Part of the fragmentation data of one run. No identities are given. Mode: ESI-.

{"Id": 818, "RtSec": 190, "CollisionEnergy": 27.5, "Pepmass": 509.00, "data": {"224.95": 20,"226.18": 5,"226.99": 19,"242.06": 100,"243.19": 19,"244.09": 78,"244.99": 7,"263.14": 2,"265.04": 11,"465.19": 2,"489.95": 3}}

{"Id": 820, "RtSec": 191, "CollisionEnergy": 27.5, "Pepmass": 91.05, "data": {"58.90": 5,"70.98": 7,"88.96": 3,"91.04": 100}}

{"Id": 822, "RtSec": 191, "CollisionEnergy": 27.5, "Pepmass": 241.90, "data": {"224.93": 100,"225.97": 4}}

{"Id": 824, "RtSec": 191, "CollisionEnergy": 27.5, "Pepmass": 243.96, "data": {"199.02": 6,"200.07": 3,"201.06": 2,"225.27": 12,"226.03": 13,"227.00": 100,"228.06": 7}}

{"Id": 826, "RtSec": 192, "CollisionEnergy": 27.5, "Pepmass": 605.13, "data": {"397.07": 2,"412.04": 11,"414.25": 100,"587.38": 3,"588.15": 7}}

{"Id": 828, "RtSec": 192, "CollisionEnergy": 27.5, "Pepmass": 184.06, "data": {"72.86": 3,"89.10": 43,"90.19": 7,"100.98": 4,"106.95": 4,"109.02": 22,"112.76": 6,"122.91": 4,"125.05": 5,"131.85": 8,"138.40": 15,"139.05": 89,"140.05": 17,"141.07": 24,"142.17": 3,"152.11": 5,"153.14": 7,"155.12": 18,"156.02": 9,"165.02": 100,"165.94": 7,"167.21": 3}}

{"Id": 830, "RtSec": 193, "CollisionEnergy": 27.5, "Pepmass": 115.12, "data": {"70.99": 5,"114.97": 100}}

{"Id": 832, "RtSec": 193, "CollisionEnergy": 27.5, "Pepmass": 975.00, "data": {"863.10": 2,"885.98": 2,"908.62": 6,"909.63": 2,"915.82": 5,"925.53": 3,"930.87": 26,"931.58": 6,"937.40": 6,"938.01": 7,"938.81": 3,"943.74": 21,"944.73": 7,"952.73": 100,"953.71": 27,"956.18": 5,"957.08": 8,"958.03": 4,"959.01": 4,"959.73": 5,"960.38": 8,"964.90": 4}}

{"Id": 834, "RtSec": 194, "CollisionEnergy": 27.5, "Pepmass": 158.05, "data": {"111.43": 1,"112.08": 3,"113.02": 3,"114.10": 1,"129.03": 1,"139.10": 4,"141.17": 1,"158.11": 100}}

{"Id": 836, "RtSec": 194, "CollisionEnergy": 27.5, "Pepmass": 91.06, "data": {"58.94": 5,"70.95": 8,"88.95": 4,"90.87": 100}}

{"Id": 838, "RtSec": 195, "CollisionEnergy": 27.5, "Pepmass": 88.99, "data": {"87.89": 5,"88.93": 100}}

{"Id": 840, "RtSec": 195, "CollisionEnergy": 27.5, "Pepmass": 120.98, "data": {"76.92": 3,"121.02": 100}}

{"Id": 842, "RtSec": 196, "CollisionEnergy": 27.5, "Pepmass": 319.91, "data": {"222.05": 4,"256.07": 16,"275.04": 4,"276.09": 11,"287.89": 100,"301.17": 2,"301.98": 4}}

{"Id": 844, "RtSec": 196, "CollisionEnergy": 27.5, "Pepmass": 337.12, "data": {"293.15": 100,"294.09": 10}}

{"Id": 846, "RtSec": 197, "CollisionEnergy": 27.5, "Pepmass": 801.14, "data": {"667.78": 3,"690.05": 100,"690.96": 8}}

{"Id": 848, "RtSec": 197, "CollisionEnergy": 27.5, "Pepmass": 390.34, "data": {"241.27": 4,"243.20": 17,"244.18": 3,"249.08": 10,"296.51": 3,"299.00": 5,"301.23": 46,"303.15": 100,"304.31": 13,"327.26": 3,"328.24": 7,"330.06": 34,"331.21": 20,"345.19": 4,"346.14": 13,"355.31": 4,"358.11": 3,"367.25": 3,"371.21": 11,"372.04": 63,"373.26": 26,"373.94": 4}}

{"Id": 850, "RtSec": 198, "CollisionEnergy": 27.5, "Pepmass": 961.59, "data": {"565.19": 31,"781.88": 25,"783.00": 34,"844.00": 26,"849.95": 22,"850.55": 33,"880.26": 40,"885.78": 24,"901.13": 41,"907.51": 23,"908.96": 39,"912.02": 21,"917.32": 40,"920.67": 23,"927.57": 28,"929.48": 37,"930.37": 27,"938.02": 37,"939.59": 24,"940.63": 84,"943.23": 68,"944.17": 100}}

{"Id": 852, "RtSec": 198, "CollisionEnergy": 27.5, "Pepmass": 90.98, "data": {"58.92": 5,"70.92": 9,"88.90": 6,"90.86": 100}}

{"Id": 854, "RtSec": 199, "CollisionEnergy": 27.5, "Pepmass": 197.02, "data": {"124.90": 100,"126.01": 2,"151.55": 2,"152.92": 7,"153.95": 8,"164.93": 13,"179.21": 2,"180.96": 16}}

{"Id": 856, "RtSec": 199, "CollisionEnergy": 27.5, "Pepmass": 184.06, "data": {"68.95": 8,"82.45": 5,"88.88": 36,"92.99": 8,"98.79": 4,"100.90": 7,"108.96": 10,"111.92": 3,"113.01": 5,"122.89": 4,"125.05": 7,"136.95": 5,"138.89": 100,"140.07": 12,"141.01": 12,"147.19": 9,"153.00": 9,"155.13": 6,"164.36": 10,"165.03": 58,"166.06": 6,"174.85": 7}}

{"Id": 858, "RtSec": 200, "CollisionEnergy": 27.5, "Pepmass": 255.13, "data": {"73.99": 10,"86.97": 3,"130.95": 7,"132.13": 3,"180.04": 18,"181.23": 2,"192.04": 4,"193.06": 2,"210.07": 2,"211.04": 100,"212.26": 24,"228.30": 2,"235.22": 2,"237.05": 13,"239.86": 2,"255.27": 6}}

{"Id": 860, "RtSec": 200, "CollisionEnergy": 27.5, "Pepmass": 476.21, "data": {"194.06": 3,"281.03": 100,"281.99": 7}}

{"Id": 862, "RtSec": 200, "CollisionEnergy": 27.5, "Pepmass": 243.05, "data": {"73.98": 9,"111.04": 2,"130.99": 6,"167.94": 3,"181.13": 22,"182.86": 17,"198.01": 9,"199.09": 47,"200.03": 41,"200.98": 7,"223.33": 3,"224.99": 100,"226.16": 7,"226.98": 26}}

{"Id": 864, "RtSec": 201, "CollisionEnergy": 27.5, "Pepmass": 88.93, "data": {"88.12": 6,"89.03": 100}}

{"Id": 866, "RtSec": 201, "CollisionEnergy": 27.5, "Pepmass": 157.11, "data": {"70.94": 2,"96.95": 1,"110.99": 1,"112.08": 1,"112.97": 7,"125.06": 1,"126.84": 1,"129.10": 1,"138.35": 1,"139.02": 4,"140.09": 1,"157.05": 100}}

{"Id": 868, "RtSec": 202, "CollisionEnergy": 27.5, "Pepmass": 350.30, "data": {"211.13": 10,"245.06": 22,"263.03": 100,"264.11": 5,"332.27": 4}}

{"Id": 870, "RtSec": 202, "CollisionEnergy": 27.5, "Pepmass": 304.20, "data": {"98.97": 3,"173.13": 3,"226.15": 3,"260.07": 100,"261.11": 4}}

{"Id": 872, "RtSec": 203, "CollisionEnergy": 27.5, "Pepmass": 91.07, "data": {"58.92": 6,"70.97": 8,"89.04": 4,"90.86": 100}}

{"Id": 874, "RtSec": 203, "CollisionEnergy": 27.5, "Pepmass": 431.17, "data": {"241.09": 9,"242.20": 3,"273.16": 15,"274.16": 4,"275.23": 18,"276.15": 3,"290.19": 4,"305.15": 38,"306.10": 5,"317.12": 10,"319.14": 71,"320.11": 10,"349.14": 100,"350.17": 16,"351.16": 73,"352.25": 18,"355.40": 6,"356.21": 3,"387.34": 4,"412.15": 8,"413.13": 4,"414.37": 3}}

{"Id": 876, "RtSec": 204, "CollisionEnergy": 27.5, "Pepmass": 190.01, "data": {"146.97": 100,"148.05": 10,"162.33": 2,"163.01": 2,"171.06": 3,"175.07": 13,"189.97": 37}}

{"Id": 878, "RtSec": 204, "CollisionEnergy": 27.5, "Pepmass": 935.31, "data": {"539.28": 84,"540.33": 27,"557.42": 8,"619.25": 44,"620.22": 15,"621.33": 4,"637.33": 100,"638.32": 25,"639.27": 8,"822.30": 8,"883.70": 4,"902.32": 4,"904.54": 4,"907.67": 8,"912.82": 4,"915.19": 8,"916.17": 8,"917.39": 66,"918.34": 12,"924.40": 4,"925.97": 45,"926.70": 20}}

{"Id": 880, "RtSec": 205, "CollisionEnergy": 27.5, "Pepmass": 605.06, "data": {"395.00": 2,"412.21": 15,"414.08": 100}}

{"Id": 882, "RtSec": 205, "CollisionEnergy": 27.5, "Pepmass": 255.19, "data": {"73.92": 2,"153.18": 4,"153.96": 18,"183.16": 3,"193.10": 77,"194.13": 9,"210.08": 6,"211.17": 4,"235.78": 2,"237.06": 100,"238.14": 16,"255.22": 9}}

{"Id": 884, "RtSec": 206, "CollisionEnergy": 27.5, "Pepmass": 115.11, "data": {"70.95": 4,"96.94": 1,"114.96": 100}}

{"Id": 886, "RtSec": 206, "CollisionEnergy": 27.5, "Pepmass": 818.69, "data": {"662.97": 7,"701.20": 7,"707.54": 13,"715.48": 10,"723.43": 100,"724.11": 76,"724.92": 8,"732.35": 8,"763.61": 21,"764.47": 9,"772.51": 23,"773.44": 13,"787.21": 25,"787.88": 25,"788.71": 9,"796.67": 23,"799.32": 11,"800.54": 50,"801.29": 23,"802.11": 7,"808.01": 8,"809.55": 88}}

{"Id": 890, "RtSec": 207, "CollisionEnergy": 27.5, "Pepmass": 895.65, "data": {"835.08": 3,"841.59": 3,"847.70": 2,"850.19": 21,"851.01": 4,"856.24": 23,"857.06": 6,"861.81": 3,"862.72": 3,"865.19": 73,"866.03": 15,"871.15": 70,"871.97": 19,"877.16": 9,"878.00": 3,"880.05": 100,"880.93": 18}}

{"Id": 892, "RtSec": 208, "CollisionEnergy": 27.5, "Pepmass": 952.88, "data": {"844.20": 3,"845.20": 2,"853.18": 3,"892.64": 2,"898.22": 6,"907.24": 20,"908.18": 6,"912.89": 10,"913.65": 17,"914.71": 2,"919.27": 7,"922.22": 71,"923.18": 23,"927.79": 39,"928.44": 43,"929.11": 27,"934.20": 13,"935.11": 4,"937.12": 100,"938.06": 16}}

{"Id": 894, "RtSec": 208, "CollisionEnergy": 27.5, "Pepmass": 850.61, "data": {"627.32": 3,"739.47": 100,"740.07": 67}}

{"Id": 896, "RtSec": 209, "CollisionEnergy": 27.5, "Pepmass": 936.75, "data": {"539.26": 2,"637.14": 2,"825.55": 3,"855.34": 2,"905.85": 100,"913.60": 5,"917.05": 4,"918.25": 2,"918.88": 3,"920.74": 3,"926.27": 4}}

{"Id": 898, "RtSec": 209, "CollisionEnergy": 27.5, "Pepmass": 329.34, "data": {"253.17": 5,"254.23": 3,"267.24": 2,"271.19": 100,"272.17": 17,"285.27": 4,"311.16": 37,"312.14": 8}}

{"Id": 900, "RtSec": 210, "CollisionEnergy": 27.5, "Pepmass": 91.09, "data": {"58.97": 6,"70.97": 8,"89.04": 4,"90.99": 100}}

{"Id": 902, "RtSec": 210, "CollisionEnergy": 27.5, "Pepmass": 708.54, "data": {"543.96": 3,"602.33": 2,"663.29": 5,"664.00": 4,"669.37": 4,"670.28": 3,"676.18": 2,"678.27": 28,"679.01": 27,"684.45": 31,"685.26": 3,"690.50": 4,"693.55": 100,"694.49": 9,"699.44": 2}}

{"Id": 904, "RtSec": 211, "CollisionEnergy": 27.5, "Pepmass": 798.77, "data": {"506.65": 5,"680.26": 16,"681.50": 4,"686.00": 4,"693.82": 4,"695.03": 4,"709.95": 18,"738.90": 20,"739.63": 4,"743.55": 38,"755.21": 5,"765.40": 100,"766.48": 11,"768.14": 8,"775.46": 7,"776.10": 8,"779.32": 14,"780.77": 8,"781.61": 6,"782.52": 8,"783.22": 14,"786.51": 4}}

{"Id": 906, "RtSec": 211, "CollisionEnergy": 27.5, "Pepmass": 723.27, "data": {"483.79": 2,"667.29": 4,"688.97": 6,"696.82": 6,"703.25": 9,"704.10": 3,"707.21": 7,"707.84": 100,"709.06": 4,"709.85": 3,"711.03": 3,"712.29": 11}}

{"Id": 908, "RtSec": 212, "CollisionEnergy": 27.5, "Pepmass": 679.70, "data": {"461.93": 3,"472.08": 3,"504.78": 3,"506.82": 3,"516.71": 9,"608.75": 6,"609.69": 6,"625.47": 3,"631.97": 4,"634.39": 2,"635.10": 13,"635.91": 3,"647.76": 3,"649.23": 21,"652.72": 100,"653.69": 4,"655.11": 2,"656.92": 2,"660.20": 4}}

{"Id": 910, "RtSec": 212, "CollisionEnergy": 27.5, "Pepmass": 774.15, "data": {"717.18": 4,"726.16": 3,"754.16": 17,"754.92": 4,"758.59": 100,"760.43": 6,"761.24": 3,"762.92": 11}}

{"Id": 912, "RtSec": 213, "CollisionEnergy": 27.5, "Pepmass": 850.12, "data": {"708.58": 6,"747.46": 2,"760.84": 6,"761.60": 3,"775.62": 6,"780.30": 7,"789.55": 3,"790.33": 6,"794.40": 26,"804.36": 2,"811.45": 11,"812.27": 2,"815.50": 3,"816.13": 100,"817.14": 14,"831.64": 2,"832.84": 2,"836.62": 8,"837.40": 5}}

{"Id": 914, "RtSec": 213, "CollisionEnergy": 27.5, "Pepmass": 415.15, "data": {"161.91": 9,"190.20": 22,"230.10": 14,"285.03": 15,"287.14": 9,"295.30": 16,"299.23": 14,"303.35": 12,"338.17": 26,"341.15": 26,"346.13": 19,"353.36": 19,"355.11": 88,"356.15": 9,"357.12": 13,"368.32": 8,"370.54": 23,"371.29": 13,"381.40": 8,"396.28": 64,"397.29": 100,"398.23": 57}}

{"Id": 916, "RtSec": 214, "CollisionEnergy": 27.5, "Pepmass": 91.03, "data": {"59.04": 5,"71.01": 7,"88.95": 2,"91.01": 100}}

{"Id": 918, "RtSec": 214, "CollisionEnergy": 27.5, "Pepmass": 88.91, "data": {"70.91": 1,"88.89": 100}}

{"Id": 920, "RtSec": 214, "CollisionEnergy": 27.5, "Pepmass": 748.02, "data": {"506.83": 7,"516.68": 12,"667.17": 13,"668.37": 5,"688.71": 8,"689.38": 10,"690.10": 6,"692.70": 15,"699.38": 17,"703.44": 100,"704.25": 7,"709.97": 21,"710.79": 5,"711.57": 8,"713.70": 7,"714.52": 99,"721.51": 6,"727.96": 8,"728.74": 8,"732.44": 76,"733.28": 10,"736.99": 42}}

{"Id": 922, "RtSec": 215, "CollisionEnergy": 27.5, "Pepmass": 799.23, "data": {"708.50": 2,"749.64": 6,"750.52": 2,"753.82": 7,"754.51": 46,"755.98": 3,"761.08": 18,"765.27": 100,"766.18": 8,"766.93": 2,"775.49": 17,"776.43": 3,"779.04": 4,"781.42": 2,"782.82": 15,"783.64": 18,"784.99": 4,"787.70": 22,"788.39": 2}}

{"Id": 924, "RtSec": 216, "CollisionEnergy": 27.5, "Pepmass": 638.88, "data": {"506.66": 10,"516.79": 31,"526.79": 3,"533.78": 3,"592.53": 3,"599.71": 7,"603.29": 100,"604.03": 8,"605.32": 3,"608.71": 9,"611.97": 54,"612.92": 2,"617.92": 10,"622.69": 12,"626.47": 81,"628.69": 5,"629.90": 8}}

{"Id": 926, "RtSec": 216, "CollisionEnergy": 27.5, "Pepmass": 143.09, "data": {"80.94": 1,"98.98": 2,"114.99": 1,"125.04": 3,"142.99": 100}}

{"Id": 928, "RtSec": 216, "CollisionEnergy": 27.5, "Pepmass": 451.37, "data": {"225.13": 100,"226.09": 12,"309.39": 2,"333.27": 3,"351.36": 2,"367.31": 14,"368.31": 3,"433.37": 53,"434.43": 13}}

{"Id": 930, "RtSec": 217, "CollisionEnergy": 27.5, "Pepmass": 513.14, "data": {"450.34": 3,"451.34": 100,"468.26": 3,"493.61": 2,"495.25": 4,"507.76": 3}}

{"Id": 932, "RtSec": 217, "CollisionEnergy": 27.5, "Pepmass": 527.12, "data": {"214.94": 6,"225.12": 4,"240.19": 5,"280.02": 5,"298.06": 3,"374.21": 7,"398.24": 22,"434.24": 12,"440.25": 5,"451.44": 100,"455.51": 4,"460.20": 10,"464.95": 9,"470.21": 4,"482.23": 10,"483.22": 5,"484.76": 4,"494.62": 4,"496.16": 6,"508.05": 9,"509.00": 10,"510.30": 4}}

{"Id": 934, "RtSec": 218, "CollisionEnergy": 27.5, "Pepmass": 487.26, "data": {"348.27": 8,"353.97": 8,"356.29": 9,"365.14": 13,"368.41": 22,"372.53": 7,"402.11": 13,"407.23": 7,"411.29": 11,"412.28": 85,"413.37": 25,"425.50": 18,"442.19": 8,"443.21": 46,"451.27": 100,"452.40": 8,"456.38": 13,"459.52": 7,"468.33": 33,"469.18": 43,"470.26": 6,"470.99": 12}}

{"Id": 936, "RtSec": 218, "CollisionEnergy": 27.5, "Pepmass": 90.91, "data": {"58.95": 5,"70.97": 7,"72.99": 1,"89.06": 3,"90.89": 100}}

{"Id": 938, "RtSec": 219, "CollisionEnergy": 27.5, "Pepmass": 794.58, "data": {"742.48": 5,"743.50": 3,"771.28": 2,"771.94": 3,"776.51": 8,"777.49": 3,"785.62": 100,"786.52": 13}}

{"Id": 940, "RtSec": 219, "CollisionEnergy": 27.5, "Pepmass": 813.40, "data": {"297.05": 19,"340.47": 22,"495.40": 65,"517.36": 18,"590.97": 30,"645.62": 28,"675.64": 17,"695.29": 22,"700.78": 24,"703.20": 55,"725.42": 42,"735.90": 19,"758.56": 35,"768.58": 100,"778.59": 42,"779.47": 57,"790.19": 76,"792.55": 27,"795.14": 16,"796.19": 73,"797.23": 28,"801.90": 77}}

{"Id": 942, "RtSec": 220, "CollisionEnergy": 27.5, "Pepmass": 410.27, "data": {"127.92": 27,"145.90": 2,"219.21": 10,"220.21": 5,"263.15": 48,"264.17": 7,"281.13": 47,"282.13": 4,"329.04": 3,"348.31": 4,"366.13": 6,"367.20": 5,"374.27": 2,"392.18": 100,"393.25": 13}}

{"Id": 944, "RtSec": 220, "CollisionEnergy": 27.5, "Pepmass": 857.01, "data": {"651.85": 3,"657.63": 3,"702.77": 2,"708.74": 4,"717.18": 23,"718.02": 3,"725.88": 3,"746.88": 4,"783.79": 3,"792.72": 26,"793.72": 8,"796.86": 100,"797.62": 87,"801.41": 47,"802.20": 4,"825.07": 3,"827.50": 4,"840.26": 3,"840.98": 7,"843.90": 7,"844.87": 5,"847.74": 4}}

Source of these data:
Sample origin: Rattus norvegicus
MS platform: Thermo Q Exactive Orbitrap
This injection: method: negative mode, reversed phase C18-PFP; material: brain tissue; chromatography: Reversed phase; ACE Excel 2 C18-PFP (100 x 2.1mm, 2um)
Dataset: Cocaine administration and withdrawal
